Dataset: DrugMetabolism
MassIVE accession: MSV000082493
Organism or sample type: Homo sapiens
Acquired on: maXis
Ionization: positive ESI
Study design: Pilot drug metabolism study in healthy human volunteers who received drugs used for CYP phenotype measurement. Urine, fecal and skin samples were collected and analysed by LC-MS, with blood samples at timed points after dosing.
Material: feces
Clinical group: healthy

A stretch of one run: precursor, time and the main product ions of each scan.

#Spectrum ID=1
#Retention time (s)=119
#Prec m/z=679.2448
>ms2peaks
143.0585 <804>
185.0853 <611>
300.9678 <675>
327.0175 <1158>
329.0125 <740>
330.1129 <1287>
337.1066 <4084>
338.1113 <1672>
339.1064 <836>
364.1652 <611>
365.1369 <10000>
366.1396 <4019>
399.0693 <515>
464.7438 <515>
480.8271 <643>
504.7334 <547>
507.9819 <933>
513.8984 <547>
531.5203 <707>
546.2454 <1029>
580.9309 <1061>
584.7245 <836>
600.8235 <804>
601.8104 <579>
602.9797 <771>
607.1446 <547>
608.9608 <675>
622.9839 <740>
END

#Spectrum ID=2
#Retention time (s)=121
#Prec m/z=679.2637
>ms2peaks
163.0710 <439>
329.9776 <649>
337.1047 <5923>
338.1051 <1109>
338.1403 <774>
359.3401 <481>
364.0994 <439>
365.1354 <10000>
365.1781 <607>
366.1360 <1130>
407.0135 <920>
440.7037 <690>
456.8190 <418>
461.8591 <460>
491.5883 <460>
513.8690 <627>
532.9296 <418>
539.2441 <418>
560.5305 <523>
589.4686 <627>
595.8865 <460>
609.9212 <439>
651.5356 <418>
673.3483 <649>
END

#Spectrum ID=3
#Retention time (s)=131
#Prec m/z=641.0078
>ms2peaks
149.0590 <3242>
173.0858 <3108>
210.0078 <2433>
232.8923 <2297>
294.0792 <2162>
307.0476 <3647>
337.1019 <3513>
338.1115 <2568>
349.0662 <3379>
390.4745 <4460>
393.9258 <2433>
450.1254 <3918>
467.1223 <2162>
478.9290 <2433>
502.0068 <2297>
545.8922 <2162>
557.7432 <4189>
602.0239 <7974>
603.0306 <3784>
607.3060 <2703>
608.1690 <2433>
610.2881 <2297>
628.1586 <4729>
630.9998 <2568>
638.0562 <2837>
641.0058 <10000>
END

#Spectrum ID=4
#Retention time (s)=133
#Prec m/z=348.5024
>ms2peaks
133.0829 <631>
154.0607 <1072>
185.0826 <10000>
186.0828 <1010>
187.1007 <1167>
214.1604 <820>
218.8658 <726>
231.0947 <726>
246.9404 <883>
253.0796 <631>
263.9016 <568>
264.9116 <757>
266.8990 <568>
272.9256 <694>
289.9804 <1294>
294.0215 <568>
300.0966 <599>
307.9870 <851>
315.0760 <694>
315.1204 <757>
331.1341 <851>
332.9081 <947>
343.0087 <505>
END

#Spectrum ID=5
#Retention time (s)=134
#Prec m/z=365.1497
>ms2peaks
120.0253 <5000>
127.0479 <4792>
149.0240 <3958>
164.9290 <5208>
167.0673 <6042>
213.0433 <4792>
227.0254 <3750>
244.1022 <9167>
259.7853 <3333>
287.0492 <3958>
287.0869 <4167>
295.0375 <5417>
300.9229 <5000>
318.9780 <4167>
320.1672 <5833>
321.1237 <4792>
332.0243 <5625>
347.1698 <10000>
363.0685 <3542>
363.2046 <4583>
END

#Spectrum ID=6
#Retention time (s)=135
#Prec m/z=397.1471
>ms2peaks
110.9725 <667>
115.9575 <485>
160.9935 <606>
170.9951 <576>
178.9988 <697>
207.0957 <545>
214.0373 <1243>
219.0599 <606>
249.0534 <667>
275.0868 <637>
285.0714 <879>
294.0577 <637>
314.9763 <545>
323.0365 <545>
327.3081 <1212>
330.6599 <697>
337.1048 <5850>
339.0177 <848>
357.0249 <606>
362.0818 <576>
366.1295 <545>
366.9939 <757>
371.0706 <1212>
397.1482 <10000>
END

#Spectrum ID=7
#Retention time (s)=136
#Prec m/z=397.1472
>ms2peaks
133.9668 <1343>
160.9896 <671>
216.1009 <872>
220.0423 <939>
242.0390 <772>
255.1079 <705>
265.1106 <1040>
288.1011 <772>
290.9387 <705>
301.1694 <638>
306.1613 <604>
325.9893 <1174>
326.0167 <1343>
333.1683 <973>
337.1011 <2383>
337.9276 <772>
339.1217 <671>
349.9952 <604>
350.9756 <872>
354.8478 <739>
357.0399 <739>
376.0990 <671>
376.9621 <872>
383.0965 <806>
389.0822 <1208>
395.1300 <604>
397.1479 <10000>
END

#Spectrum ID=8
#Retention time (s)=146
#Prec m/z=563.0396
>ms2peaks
152.0140 <526>
163.0522 <499>
166.1013 <748>
201.1273 <471>
248.1040 <831>
251.1245 <748>
253.1350 <554>
271.0348 <637>
293.0155 <10000>
293.0656 <776>
293.1406 <1329>
293.3574 <554>
294.0133 <1053>
325.1708 <693>
334.0505 <997>
337.1004 <2216>
338.1091 <554>
345.0089 <665>
360.9210 <554>
363.0013 <1025>
365.1317 <499>
388.1509 <637>
421.0609 <609>
425.4832 <1329>
438.2172 <609>
451.9930 <637>
453.0112 <609>
485.5466 <831>
489.0128 <609>
498.9421 <609>
503.0996 <1025>
523.2192 <637>
527.1168 <499>
530.1414 <526>
555.9871 <499>
561.2087 <1080>
END

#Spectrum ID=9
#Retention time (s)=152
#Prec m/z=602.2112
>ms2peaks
123.0307 <708>
147.0439 <686>
151.0410 <553>
207.1084 <752>
213.0383 <509>
221.1247 <730>
249.1114 <10000>
251.1317 <1659>
261.9957 <575>
267.0731 <641>
267.1191 <1571>
268.1330 <797>
289.0775 <641>
338.1036 <597>
351.9648 <553>
358.0633 <553>
365.1367 <1527>
368.0415 <663>
373.0696 <531>
375.0912 <708>
391.0390 <686>
407.7418 <686>
429.0243 <509>
442.0107 <531>
443.1842 <620>
447.1394 <509>
467.0247 <487>
478.9036 <487>
496.1608 <553>
507.1357 <641>
512.6774 <818>
521.1838 <1217>
551.0521 <531>
568.5908 <641>
589.1368 <531>
602.2111 <4712>
END

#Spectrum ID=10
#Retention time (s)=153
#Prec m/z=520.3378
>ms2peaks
88.0441 <1793>
89.0538 <2896>
133.0827 <6416>
152.9760 <1379>
164.1069 <1379>
177.1111 <2275>
190.0655 <1448>
203.9399 <1379>
207.0949 <1379>
215.0628 <2759>
219.1028 <4827>
221.1444 <2207>
228.9732 <1448>
234.0222 <1448>
235.0132 <1379>
237.1116 <1379>
280.1306 <1448>
283.1690 <1517>
291.0858 <1793>
298.9135 <1862>
306.9629 <1793>
309.1860 <1724>
318.1170 <1724>
327.1966 <1793>
337.1033 <3379>
349.1528 <1586>
381.8814 <1586>
397.0284 <1517>
421.2282 <1586>
434.1396 <1655>
441.2638 <1448>
473.0378 <1586>
484.5395 <1793>
486.3043 <3035>
503.2964 <10000>
520.3385 <6069>
END

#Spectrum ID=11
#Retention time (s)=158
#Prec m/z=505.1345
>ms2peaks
105.0298 <338>
109.0961 <445>
145.0421 <534>
177.1606 <747>
181.0473 <818>
213.1670 <374>
213.1900 <356>
217.0715 <356>
222.0466 <409>
224.0605 <356>
229.0854 <302>
249.1030 <1085>
291.0396 <320>
309.9836 <427>
310.0989 <712>
336.0019 <445>
337.1067 <659>
338.1096 <409>
343.0965 <409>
348.0858 <320>
349.1786 <392>
351.8705 <463>
352.7640 <356>
365.0557 <392>
365.0839 <320>
380.9299 <338>
383.0930 <392>
394.8615 <569>
419.0265 <641>
442.1657 <374>
448.4040 <320>
482.9664 <356>
494.9211 <338>
502.6791 <498>
503.1211 <569>
505.1335 <10000>
END

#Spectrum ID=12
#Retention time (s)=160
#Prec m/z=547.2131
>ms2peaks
105.0676 <356>
155.0228 <245>
163.0779 <221>
181.0428 <294>
209.1158 <258>
216.1203 <233>
231.0394 <245>
233.0851 <466>
239.0893 <282>
267.0566 <319>
275.0882 <221>
293.9438 <307>
295.1126 <245>
303.0611 <245>
305.1135 <245>
337.1048 <2490>
338.1102 <883>
362.9014 <307>
365.1488 <245>
371.0801 <282>
382.0572 <245>
386.1331 <319>
391.0484 <233>
404.1168 <331>
409.1068 <454>
410.1516 <368>
427.1229 <344>
460.9399 <344>
481.1604 <282>
502.5065 <393>
510.5821 <294>
521.0239 <258>
534.2239 <331>
544.2111 <405>
545.2068 <1338>
547.2170 <10000>
END

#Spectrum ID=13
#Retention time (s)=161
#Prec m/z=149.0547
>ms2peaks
102.0223 <443>
105.0310 <1794>
116.0298 <544>
132.0044 <464>
149.0584 <10000>
END

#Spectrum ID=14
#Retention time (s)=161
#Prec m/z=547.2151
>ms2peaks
112.0472 <487>
119.0428 <573>
163.0758 <630>
185.1136 <516>
193.0300 <487>
272.0960 <458>
306.0863 <859>
334.0780 <745>
337.1059 <10000>
344.0014 <659>
384.1004 <859>
400.0935 <688>
409.1060 <831>
415.1658 <717>
416.8464 <602>
423.0699 <516>
429.0767 <516>
431.8118 <487>
468.1704 <1060>
473.1279 <688>
476.1104 <831>
477.6812 <888>
479.1508 <659>
479.4720 <745>
485.0908 <888>
485.1306 <688>
497.0399 <945>
502.5815 <659>
504.9308 <659>
506.0093 <717>
512.2891 <544>
542.0812 <659>
544.2029 <1289>
545.2068 <1031>
547.2169 <9282>
END

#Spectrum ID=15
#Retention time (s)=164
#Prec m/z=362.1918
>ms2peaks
85.0613 <1941>
105.0321 <2471>
121.1013 <1118>
135.0757 <1294>
139.0381 <1235>
163.0777 <1882>
183.0711 <1471>
195.0816 <2000>
212.0733 <1824>
221.1559 <1705>
226.1507 <1118>
227.0565 <1000>
228.9306 <1235>
268.1371 <1000>
287.9439 <2412>
306.0707 <1294>
309.0404 <1177>
313.9618 <1118>
318.0800 <1294>
323.0535 <1353>
329.2984 <1412>
331.1358 <1588>
340.0591 <1588>
342.1809 <1882>
362.1940 <10000>
END

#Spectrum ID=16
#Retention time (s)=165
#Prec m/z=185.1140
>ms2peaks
117.0731 <651>
127.0907 <1243>
142.9568 <503>
145.1015 <621>
153.9534 <681>
160.0733 <769>
160.9446 <473>
163.1171 <1746>
166.0384 <681>
166.7989 <533>
169.9999 <828>
175.9694 <681>
181.1167 <592>
185.1130 <10000>
END

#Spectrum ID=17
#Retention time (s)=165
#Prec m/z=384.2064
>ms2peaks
100.0437 <331>
149.0574 <317>
177.1120 <418>
183.9863 <245>
221.1324 <389>
224.0800 <303>
252.9854 <259>
269.1241 <274>
279.0600 <576>
285.1342 <418>
287.0421 <418>
310.0891 <447>
313.1450 <360>
313.2053 <331>
314.2106 <317>
323.1054 <447>
323.1665 <533>
326.0758 <288>
332.0846 <303>
337.0956 <231>
338.0963 <490>
348.2887 <447>
362.1824 <288>
369.0876 <432>
372.8434 <475>
373.7229 <259>
381.7048 <519>
382.1390 <303>
384.2046 <10000>
END

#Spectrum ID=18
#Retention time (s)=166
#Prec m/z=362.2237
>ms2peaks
89.0575 <1615>
102.0637 <1384>
124.0792 <5000>
133.0855 <10000>
134.0843 <1461>
155.0960 <4846>
161.0632 <1769>
163.0756 <9692>
169.0994 <1615>
171.0825 <1769>
177.1112 <2076>
200.1113 <2461>
220.9065 <1384>
223.1326 <1538>
247.1098 <1384>
249.1845 <1692>
255.0768 <3076>
267.0705 <1230>
273.0122 <1307>
273.0418 <1538>
280.0842 <1461>
281.1371 <2000>
307.0828 <1230>
312.0865 <2307>
319.9753 <1846>
327.1892 <2461>
329.0999 <2076>
331.0760 <2461>
333.1297 <1615>
338.0370 <1615>
339.0023 <1769>
359.0061 <2539>
END

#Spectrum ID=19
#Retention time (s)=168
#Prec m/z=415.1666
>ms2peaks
109.0974 <839>
123.0290 <806>
133.0886 <705>
149.0591 <570>
153.0276 <1410>
181.0238 <872>
181.0809 <806>
188.1089 <1040>
207.0616 <570>
209.0449 <1376>
209.1148 <739>
210.9232 <671>
223.0944 <906>
227.0625 <1711>
239.1110 <1074>
245.0692 <2751>
246.0758 <739>
247.0876 <604>
263.0807 <5103>
263.1292 <1040>
271.0794 <772>
279.0742 <1040>
281.1361 <806>
301.0740 <806>
326.1297 <1174>
327.9706 <705>
371.0602 <671>
379.9857 <872>
398.2274 <806>
406.2343 <939>
412.0148 <705>
413.1935 <1006>
413.2584 <739>
415.1672 <10000>
END

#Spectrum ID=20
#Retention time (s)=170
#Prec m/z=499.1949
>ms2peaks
133.0860 <719>
143.0950 <781>
203.0679 <906>
206.0313 <656>
223.0259 <594>
226.0120 <1125>
281.1480 <594>
326.0566 <500>
337.1048 <594>
346.9979 <594>
370.1054 <719>
371.0674 <500>
390.1306 <1094>
392.9700 <531>
395.0905 <625>
406.0855 <719>
416.1521 <938>
429.9485 <562>
445.2061 <562>
451.0263 <781>
451.2613 <750>
453.2140 <531>
482.1336 <1250>
490.2477 <1250>
496.1651 <562>
496.2281 <500>
499.1978 <10000>
END

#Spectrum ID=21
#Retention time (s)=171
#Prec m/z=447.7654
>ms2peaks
107.0449 <4125>
131.0750 <7460>
137.1226 <3650>
144.0766 <3174>
164.0491 <3807>
166.0911 <10000>
173.0522 <3174>
180.0005 <2539>
218.0104 <3014>
221.1418 <4283>
223.1790 <4601>
233.0781 <3014>
252.0861 <5395>
262.1218 <3014>
267.0372 <3014>
271.1061 <2698>
272.9777 <3492>
281.1046 <3650>
285.0175 <4759>
285.8737 <3014>
286.9807 <5077>
292.8988 <3650>
315.0457 <3968>
354.9606 <4444>
379.0991 <4759>
385.1273 <3807>
389.9409 <3331>
407.0543 <8251>
408.0461 <5238>
427.1235 <3014>
438.2480 <4283>
439.7225 <3807>
445.2394 <2539>
446.2137 <5395>
446.2612 <3650>
END

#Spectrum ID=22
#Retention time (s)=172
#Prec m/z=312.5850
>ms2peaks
105.0320 <1157>
149.0585 <10000>
211.0725 <510>
219.1355 <471>
221.0289 <608>
225.0809 <451>
233.0648 <471>
268.0581 <490>
277.0343 <451>
297.1762 <471>
END

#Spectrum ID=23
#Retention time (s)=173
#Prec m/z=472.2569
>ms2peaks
89.0431 <583>
89.0555 <663>
133.0839 <610>
134.0861 <610>
143.1021 <583>
167.0713 <610>
177.1069 <1008>
184.1266 <557>
188.1271 <875>
199.1234 <769>
200.1369 <769>
221.1348 <902>
237.0889 <637>
263.1657 <610>
265.1668 <769>
283.0055 <743>
311.1859 <663>
325.0255 <530>
338.0983 <557>
341.0998 <583>
347.1022 <769>
355.1214 <583>
364.9789 <583>
373.1534 <557>
379.0876 <796>
385.0410 <530>
394.0672 <716>
409.4618 <530>
412.2364 <637>
417.0631 <663>
417.1656 <796>
462.2646 <1061>
470.2557 <663>
470.2841 <557>
470.4023 <530>
472.2599 <10000>
END

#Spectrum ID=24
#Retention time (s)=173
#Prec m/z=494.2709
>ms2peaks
113.0604 <401>
144.0751 <760>
151.0356 <692>
166.0852 <415>
169.0467 <304>
181.0423 <443>
185.0680 <429>
186.9665 <387>
210.1196 <346>
216.1102 <318>
232.1301 <443>
239.1245 <332>
239.1536 <346>
247.0224 <304>
285.0514 <318>
297.1486 <332>
300.1493 <374>
302.0111 <359>
304.1217 <318>
311.0134 <415>
334.1422 <291>
377.0706 <443>
389.0641 <332>
399.1213 <332>
405.0655 <291>
418.1483 <346>
427.2404 <291>
428.9491 <359>
448.4937 <291>
463.2679 <304>
476.0756 <332>
477.8292 <374>
483.2768 <1065>
490.7177 <401>
491.7529 <636>
494.2722 <10000>
END

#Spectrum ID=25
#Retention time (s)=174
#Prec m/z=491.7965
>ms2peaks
89.0571 <10000>
133.0854 <8237>
202.0635 <3921>
209.1369 <3137>
227.0164 <3921>
257.0770 <4314>
291.1243 <3333>
297.1392 <4902>
305.1533 <5098>
334.2098 <3530>
335.1743 <5688>
337.1132 <6860>
347.0010 <3333>
386.0578 <5688>
391.4828 <8433>
410.9440 <7256>
438.1833 <5884>
450.1349 <3333>
451.2179 <4902>
470.2448 <3921>
481.3924 <5098>
483.7811 <5884>
488.5479 <3921>
END

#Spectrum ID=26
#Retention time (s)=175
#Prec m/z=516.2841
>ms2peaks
90.0614 <367>
109.0996 <798>
133.0822 <1085>
144.0737 <606>
145.0463 <446>
166.0912 <670>
175.1481 <590>
179.0133 <718>
191.1467 <814>
193.1551 <1707>
205.0697 <367>
209.1493 <718>
210.1060 <510>
211.1693 <1307>
212.1748 <367>
227.0893 <383>
233.0876 <510>
263.0851 <399>
263.1167 <367>
267.0945 <638>
283.0208 <463>
303.1128 <399>
305.0027 <399>
309.1665 <479>
324.1615 <463>
336.0101 <367>
365.8951 <399>
374.0659 <558>
385.1734 <431>
401.0580 <446>
417.0446 <463>
433.1855 <383>
454.1145 <415>
456.9231 <383>
513.2687 <1372>
516.2828 <10000>
END

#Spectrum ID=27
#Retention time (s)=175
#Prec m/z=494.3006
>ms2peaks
89.0566 <1577>
133.0852 <992>
179.0033 <1425>
197.0043 <420>
242.1101 <483>
249.0394 <1298>
267.0552 <5688>
268.0570 <1043>
281.1606 <496>
283.1505 <432>
285.0245 <3169>
285.0657 <3804>
286.0695 <674>
303.0316 <10000>
303.0784 <496>
304.0462 <573>
305.0302 <1145>
329.0434 <432>
459.1305 <3130>
460.1327 <878>
483.2957 <611>
END

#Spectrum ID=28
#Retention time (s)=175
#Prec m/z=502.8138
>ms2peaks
160.9943 <426>
166.0873 <441>
178.9980 <624>
196.9986 <1248>
210.1095 <487>
233.0810 <2893>
234.0872 <974>
249.0385 <883>
267.0562 <3652>
291.1207 <441>
291.1715 <472>
295.0506 <10000>
295.1584 <974>
296.0516 <578>
299.0464 <639>
313.0633 <6211>
314.0659 <533>
349.1190 <518>
459.1403 <1385>
END

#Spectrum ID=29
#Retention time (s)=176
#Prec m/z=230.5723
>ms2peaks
105.0314 <10000>
106.0342 <1416>
119.0028 <476>
145.0155 <1245>
149.0574 <2869>
150.0598 <513>
160.9895 <2307>
163.0295 <2844>
179.0009 <3773>
180.0028 <427>
181.0359 <1014>
197.0149 <4395>
204.0546 <659>
205.0167 <745>
207.0527 <3077>
215.0238 <4005>
216.0272 <1160>
218.0706 <427>
225.0653 <1208>
226.0685 <635>
END

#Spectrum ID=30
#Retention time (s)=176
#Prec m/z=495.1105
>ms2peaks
89.0595 <470>
160.9912 <858>
177.1095 <406>
197.0121 <1544>
215.0213 <551>
249.0429 <1942>
267.0551 <5547>
267.1779 <406>
283.1055 <406>
285.0200 <2069>
285.0634 <6704>
287.0180 <831>
301.1009 <515>
303.0314 <10000>
304.0335 <1753>
305.0286 <2981>
311.0860 <1057>
326.0434 <461>
371.0853 <424>
459.1335 <5122>
460.1362 <822>
493.1703 <434>
495.1150 <1310>
END

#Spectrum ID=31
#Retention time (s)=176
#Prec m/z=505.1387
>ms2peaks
89.0537 <429>
160.9921 <550>
177.1145 <461>
179.0035 <566>
197.0134 <656>
249.0463 <825>
267.0549 <3220>
285.0641 <2281>
286.0704 <405>
295.0512 <10000>
296.0562 <1764>
307.0318 <502>
313.0588 <4045>
314.0655 <785>
459.1356 <1764>
460.1369 <429>
END

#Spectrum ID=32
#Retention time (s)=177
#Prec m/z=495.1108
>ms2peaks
149.0562 <635>
149.0961 <444>
179.0035 <460>
197.0126 <667>
221.0868 <444>
239.0957 <524>
263.0813 <413>
264.1523 <428>
267.0522 <2666>
267.0826 <460>
268.0611 <587>
283.1356 <460>
285.0170 <1714>
285.0650 <3604>
287.0179 <682>
303.0318 <10000>
304.0473 <1016>
305.0273 <5586>
306.0365 <508>
311.0806 <1000>
321.0460 <413>
334.6864 <524>
341.0595 <460>
371.0774 <524>
414.1770 <571>
429.0824 <492>
447.0056 <476>
455.5395 <413>
459.1355 <4570>
472.2177 <524>
493.2865 <476>
495.1100 <1158>
END

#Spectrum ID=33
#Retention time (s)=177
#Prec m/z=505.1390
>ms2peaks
101.0441 <739>
103.1205 <472>
106.0371 <739>
133.0818 <513>
151.0918 <575>
160.9929 <493>
197.0117 <472>
209.0798 <616>
213.0132 <595>
215.0219 <780>
221.9884 <493>
233.0852 <1088>
248.0623 <616>
261.0215 <677>
267.0570 <924>
285.0616 <842>
286.0742 <534>
293.1118 <493>
293.1455 <1006>
294.0391 <595>
295.0476 <10000>
295.0964 <575>
295.1593 <760>
299.0906 <513>
309.1171 <657>
313.0595 <5156>
315.0888 <698>
316.0543 <472>
322.1651 <595>
340.1255 <534>
402.1288 <698>
408.0706 <595>
409.0762 <739>
433.0473 <760>
441.0756 <493>
459.1376 <1971>
END

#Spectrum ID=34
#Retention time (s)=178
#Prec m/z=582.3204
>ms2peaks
105.0627 <386>
133.0840 <629>
154.0705 <343>
177.1099 <500>
188.1044 <600>
219.0856 <357>
232.7871 <329>
249.1778 <300>
268.0927 <300>
277.1492 <443>
291.1585 <329>
313.9417 <371>
320.0496 <314>
337.1049 <529>
339.1126 <486>
354.9357 <471>
365.1226 <300>
370.4177 <400>
407.1850 <357>
417.2436 <386>
417.8775 <357>
422.5161 <457>
435.0433 <371>
435.8351 <371>
447.8521 <329>
450.1367 <443>
467.1629 <329>
470.2612 <371>
497.3995 <414>
502.9763 <400>
525.1852 <514>
540.0259 <714>
571.3371 <700>
579.1467 <314>
579.3331 <643>
582.3228 <10000>
END

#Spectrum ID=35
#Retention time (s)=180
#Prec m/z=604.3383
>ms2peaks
97.0620 <842>
111.0706 <1003>
133.0843 <3560>
155.0991 <1683>
177.1112 <3625>
183.9855 <906>
188.1015 <842>
211.0684 <809>
221.1405 <1813>
265.1692 <809>
287.1865 <939>
289.1014 <745>
301.1647 <1003>
315.0760 <939>
326.8517 <777>
337.1066 <2266>
353.2157 <809>
354.2248 <1619>
359.2124 <874>
365.1313 <2266>
365.2771 <971>
371.0947 <745>
383.9063 <1036>
409.2325 <1068>
410.0574 <1068>
418.5108 <1489>
423.0995 <777>
433.0872 <874>
456.9295 <1100>
459.2963 <809>
482.9412 <939>
532.0366 <971>
595.2783 <842>
601.3226 <1003>
601.8038 <1100>
604.3347 <10000>
END

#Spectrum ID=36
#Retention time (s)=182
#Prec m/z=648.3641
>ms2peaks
337.1055 <10000>
338.1091 <1129>
365.1380 <403>
648.3605 <1226>
END

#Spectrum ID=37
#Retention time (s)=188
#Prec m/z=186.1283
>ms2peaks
99.0606 <508>
99.0777 <430>
113.9593 <449>
114.9700 <625>
121.0651 <547>
127.0908 <840>
129.0849 <430>
145.1033 <2383>
163.1138 <10000>
163.1459 <430>
163.2129 <469>
164.1176 <1016>
181.1298 <2949>
181.9480 <527>
186.1300 <3496>
END

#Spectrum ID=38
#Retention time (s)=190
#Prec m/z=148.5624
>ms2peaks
105.0314 <10000>
132.0016 <2987>
133.0118 <2597>
140.1814 <4155>
END

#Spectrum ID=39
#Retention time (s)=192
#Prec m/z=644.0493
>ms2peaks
79.0501 <2278>
119.0843 <2278>
137.0768 <2972>
213.1093 <3268>
220.9861 <2871>
231.0681 <2972>
253.1012 <2972>
269.0477 <2179>
289.1467 <2773>
294.8282 <2377>
296.1973 <2377>
308.8512 <2278>
323.2024 <2377>
327.1475 <4159>
333.1442 <2575>
334.1773 <2377>
337.1040 <2972>
383.9933 <2475>
398.0680 <2278>
407.1783 <2278>
428.8357 <2871>
482.7592 <2575>
499.2540 <3466>
529.0093 <3070>
539.1604 <2377>
559.4865 <2377>
563.2067 <2278>
566.1393 <2475>
582.0257 <3170>
584.4235 <3763>
602.0239 <3268>
603.0238 <5943>
610.9661 <2278>
641.0090 <10000>
641.4691 <2773>
641.5116 <2972>
END

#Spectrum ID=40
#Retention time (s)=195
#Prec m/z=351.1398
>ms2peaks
137.0166 <2059>
137.0541 <1569>
143.1103 <2648>
175.1442 <2648>
179.0042 <2059>
203.1026 <2059>
210.8566 <1765>
221.0804 <1863>
234.0858 <1962>
253.1081 <2255>
265.0160 <1569>
273.0984 <1569>
277.0741 <2648>
285.0690 <2942>
291.1239 <2158>
296.2620 <1668>
299.0749 <1962>
324.2276 <1962>
330.8896 <2059>
331.0260 <1863>
334.2101 <2059>
338.0108 <2747>
343.3646 <2549>
349.0220 <3628>
349.1529 <3924>
349.1944 <6375>
351.1385 <10000>
END
